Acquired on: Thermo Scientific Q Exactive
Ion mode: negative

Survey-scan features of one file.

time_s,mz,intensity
420,353.988,6.5e5
420,489.491,6.3e5
420,498.325,6.0e5
420,499.657,5.9e5
420,436.488,5.4e5
420,838.007,5.1e5
420,694.002,5.1e5
420,488.493,5.0e5
420,381.488,4.9e5
420,437.487,4.8e5
420,491.489,4.8e5
420,302.982,4.8e5
420,332.479,4.7e5
420,497.660,4.7e5
420,435.490,4.6e5
420,694.668,4.6e5
420,836.010,4.2e5
421,117.019,4.5e6
421,129.056,1.1e6
421,131.035,9.9e5
421,108.029,8.0e5
421,252.974,4.3e5
423,128.035,3.9e6
423,123.048,1.9e6
423,159.086,1.3e6
423,77.015,1.1e6
423,187.098,8.9e5
423,158.082,7.9e5
423,145.070,6.7e5
423,173.082,6.2e5
423,145.051,6.1e5
423,116.035,5.8e5
423,159.066,5.1e5
424,101.024,2.3e6
424,88.004,4.5e5
426,89.024,2.9e6
426,75.008,1.4e6
426,92.034,1.2e6
427,92.928,3.5e6
427,94.925,2.4e6
427,73.029,1.1e6
427,115.040,6.3e5
428,255.233,2.2e6
428,283.264,1.1e6
428,90.019,6.7e5
428,105.038,6.0e5
428,330.919,5.1e5
428,116.972,4.8e5
430,190.037,2.3e6
430,234.048,1.1e6
430,136.892,6.5e5
430,96.970,5.9e5
430,164.035,5.5e5
431,219.037,6.4e6
431,221.034,2.2e6
431,208.935,9.1e5
431,182.930,6.3e5
431,87.045,5.8e5
431,218.034,5.0e5
433,134.895,1.9e6
433,143.108,1.1e6
433,118.041,8.1e5
433,157.123,7.9e5
433,101.061,6.8e5
433,136.052,5.3e5
433,126.905,4.7e5
434,183.060,7.0e5
440,115.076,9.1e5
441,279.039,8.7e5
441,243.062,4.2e5
447,134.047,4.9e5
456,112.052,4.4e5
463,157.037,6.1e5
466,103.040,7.0e6
498,218.103,4.2e7
498,281.099,2.6e6
498,437.214,1.6e6
498,254.080,7.8e5
498,146.082,7.8e5
498,300.107,5.4e5
518,83.025,5.4e5
521,203.083,1.7e7
521,285.086,4.8e5
523,116.051,1.1e6
523,190.037,1.0e6
523,351.133,7.7e5
523,204.064,5.0e5
523,126.905,4.3e5
524,164.072,1.8e8
524,147.045,7.6e6
524,121.030,2.6e6
524,246.075,2.6e6
524,340.034,8.4e5
524,445.092,5.2e5
524,105.038,4.3e5
525,165.069,6.0e5
527,123.902,7.0e5
531,164.004,1.6e6
532,141.017,1.3e7
532,83.025,5.7e5
534,164.138,8.5e5
542,130.040,2.5e6
545,179.038,4.9e5
545,130.104,4.9e5
547,226.075,7.2e5
547,170.080,7.1e5
547,288.077,4.3e5
548,130.087,4.6e8
548,212.090,4.0e6
548,283.164,1.5e6
548,306.050,7.5e5
548,377.123,6.6e5
548,261.182,6.4e5
549,119.017,1.9e6
549,131.084,1.6e6
551,130.134,5.5e6
552,101.061,4.7e5
554,130.040,5.2e6
554,130.134,1.2e6
573,130.040,3.9e6
575,116.929,5.2e5
576,128.036,2.4e6
578,130.087,4.2e8
578,212.090,3.7e6
578,131.084,1.5e6
578,283.164,1.3e6
579,226.075,6.7e5
579,170.080,5.8e5
579,377.123,4.2e5
580,306.049,6.6e5
580,288.077,4.7e5
582,130.104,4.3e5
585,130.040,4.5e6
593,130.040,1.2e6
593,129.056,4.9e5
595,156.991,4.7e5
597,130.041,7.4e5
597,230.047,6.9e5
599,148.044,1.6e7
606,217.003,3.6e6
606,201.026,1.1e6
609,174.992,8.8e5
609,130.135,4.5e5
612,298.161,2.0e6
613,99.006,1.0e6
615,196.062,3.8e6
615,199.969,1.8e6
615,149.047,4.7e5
616,165.019,2.1e6
616,194.906,7.8e5
616,187.098,5.2e5
616,316.117,4.9e5
617,116.929,1.8e6
617,265.083,1.5e6
619,134.895,5.3e5
619,284.145,5.2e5
628,146.966,1.4e6
628,180.144,9.7e5
629,400.112,5.5e5
629,124.007,4.7e5
630,180.067,9.0e7
630,383.123,3.4e6
630,262.070,1.7e6
630,202.049,1.7e6
630,119.050,1.4e6
630,265.044,1.0e6
630,93.035,9.3e5
630,405.105,5.8e5
630,361.141,5.5e5
630,106.041,5.4e5
632,163.040,1.5e6
646,116.111,6.2e5
647,357.110,1.8e6
652,179.038,4.3e5
653,198.075,1.4e6
654,116.072,2.2e8
654,117.075,1.2e7
654,156.064,5.6e5
654,87.045,4.3e5
656,73.029,5.4e5
657,94.981,4.3e6
663,116.112,1.7e6
664,101.061,4.8e5
664,172.958,4.6e5
669,116.112,8.4e5
671,116.112,5.9e5
679,194.906,5.3e5
683,285.002,6.6e5
687,184.997,8.4e5
689,248.072,8.0e6
689,122.045,5.3e5
689,359.125,4.4e5
690,247.069,5.9e5
693,76.039,4.5e5
694,87.027,7.3e5
696,122.045,9.3e5
696,244.974,7.7e5
696,92.006,7.5e5
696,74.003,5.6e5
697,184.995,2.1e6
697,366.150,1.1e6
697,103.022,4.5e5
698,223.050,4.5e6
698,131.045,1.4e6
698,302.155,5.8e5
698,564.234,4.5e5
700,370.157,4.7e6
700,89.024,1.5e6
700,231.082,1.2e6
700,87.027,9.1e5
700,92.063,7.7e5
700,267.079,7.0e5
700,74.044,5.9e5
700,118.082,4.3e5
701,185.076,1.9e8
701,245.097,7.6e7
701,371.160,3.0e7
701,184.073,1.5e7
701,149.055,1.3e7
701,244.094,6.0e6
701,136.052,5.5e6
701,91.031,2.0e6
701,75.000,2.0e6
701,246.101,1.7e6
701,148.052,1.1e6
701,431.181,9.6e5
701,186.080,4.8e5
702,92.034,4.9e7
702,74.024,3.3e7
702,118.041,3.0e7
702,167.066,2.3e7
702,123.048,2.1e7
702,105.038,1.7e7
702,221.053,1.5e7
702,378.149,8.6e6
702,378.143,6.2e6
702,154.062,4.1e6
702,89.043,3.8e6
702,90.019,3.5e6
702,100.031,2.3e6
702,117.038,2.3e6
702,166.062,1.9e6
702,73.020,1.3e6
702,183.070,1.3e6
702,220.050,1.2e6
702,377.146,1.2e6
702,327.101,1.0e6
702,104.035,9.6e5
702,227.087,6.2e5
702,179.056,5.8e5
702,76.039,5.7e5
702,112.052,5.0e5
702,564.225,4.9e5
702,102.046,4.5e5
704,379.146,3.7e7
704,565.229,2.9e6
704,185.157,2.0e6
704,117.019,1.0e6
704,143.024,9.4e5
705,73.029,5.8e5
709,106.041,5.2e5
711,115.077,6.1e5
715,285.002,7.3e5
728,103.004,2.1e6
728,359.125,5.4e5
730,134.895,9.7e6
730,221.053,5.2e6
730,136.892,3.5e6
730,223.050,1.7e6
730,135.895,1.2e6
730,96.970,5.6e5
730,132.900,4.7e5
730,220.050,4.2e5
733,286.124,5.2e5
769,172.958,4.7e5
775,164.039,1.8e6
777,146.966,7.2e5
777,118.010,4.6e5
778,146.046,1.4e6
780,203.029,5.8e5
781,118.051,3.7e7
781,119.054,1.7e6
781,259.091,1.3e6
781,304.135,9.1e5
781,200.054,8.3e5
781,72.009,7.9e5
782,219.563,1.2e6
782,440.133,1.2e6
784,118.092,5.6e5
784,236.953,5.0e5
785,194.906,6.6e6
785,195.906,1.1e6
785,115.921,1.0e6
785,272.883,5.6e5
785,99.926,5.3e5
785,238.000,4.6e5
788,96.960,1.6e8
788,194.927,2.6e7
788,259.839,3.0e6
788,216.909,2.4e6
788,97.959,1.2e6
788,118.942,9.3e5
788,179.883,8.5e5
788,178.963,4.8e5
789,174.937,2.0e6
789,134.895,1.9e6
791,196.885,1.8e6
791,136.892,5.9e5
791,336.859,5.0e5
792,252.915,1.2e6
792,96.991,1.1e6
794,194.906,1.1e7
794,115.921,1.7e6
794,195.906,1.6e6
794,272.883,1.1e6
794,236.953,8.8e5
794,99.926,7.6e5
794,192.911,5.4e5
795,248.072,4.5e5
796,145.062,1.2e6
798,74.024,5.7e6
798,217.003,1.2e6
804,245.076,4.3e5
805,104.035,1.4e7
806,231.060,6.5e5
808,146.966,5.3e5
809,75.009,9.4e5
809,201.026,5.7e5
811,174.992,5.2e5
815,117.929,9.5e5
817,116.929,8.2e6
817,114.934,4.6e5
830,179.056,5.0e6
830,239.077,3.1e6
830,242.052,4.3e5
831,239.017,7.5e5
837,353.150,2.0e6
837,416.145,1.8e6
837,413.171,1.2e6
896,76.970,4.4e5
903,172.958,1.4e6
904,154.947,7.5e5
907,76.970,4.6e5
918,76.970,4.6e5
929,105.989,1.1e6
944,146.966,1.2e6
955,235.954,7.4e5
966,96.960,5.6e5
968,191.020,4.2e5
974,96.960,7.7e5
979,96.960,8.0e5
980,78.959,4.6e6
983,96.970,1.6e7
983,196.895,1.1e6
985,254.913,5.3e5
993,96.960,9.8e5
996,96.960,9.9e5
997,96.960,9.7e5
1001,174.947,1.2e6
1002,272.883,8.8e5
1002,76.970,4.5e5
1003,194.906,2.9e6
1003,195.906,4.5e5
1011,94.981,7.3e6
1015,106.041,5.5e5
1017,155.002,3.9e6
1017,194.947,1.4e6
1017,158.970,1.2e6
1017,114.980,1.2e6
1017,192.958,5.6e5
1017,236.861,5.3e5
1017,156.927,5.2e5
1017,254.968,6.5e5
1019,156.991,4.4e7
1019,137.996,4.8e5
1020,220.887,7.3e5
1021,278.929,1.3e6
1021,204.913,8.0e5
1021,236.919,7.9e5
1021,156.928,5.9e5
1021,196.983,1.6e6
1021,302.890,6.7e5
1021,178.934,5.9e5
1021,318.922,5.8e5
1021,294.961,4.6e5
1022,220.945,2.3e6
1022,141.071,1.9e6
1022,298.932,6.7e5
1023,238.994,3.4e6
1023,360.932,6.5e5
1023,244.906,5.0e5
1023,326.909,4.8e5
1023,376.964,4.7e5
1024,262.955,4.7e6
1024,286.917,1.1e6
1024,302.948,1.7e6
1024,126.905,6.6e5
1025,140.963,3.8e6
1025,162.960,1.3e6
1025,228.932,6.1e5
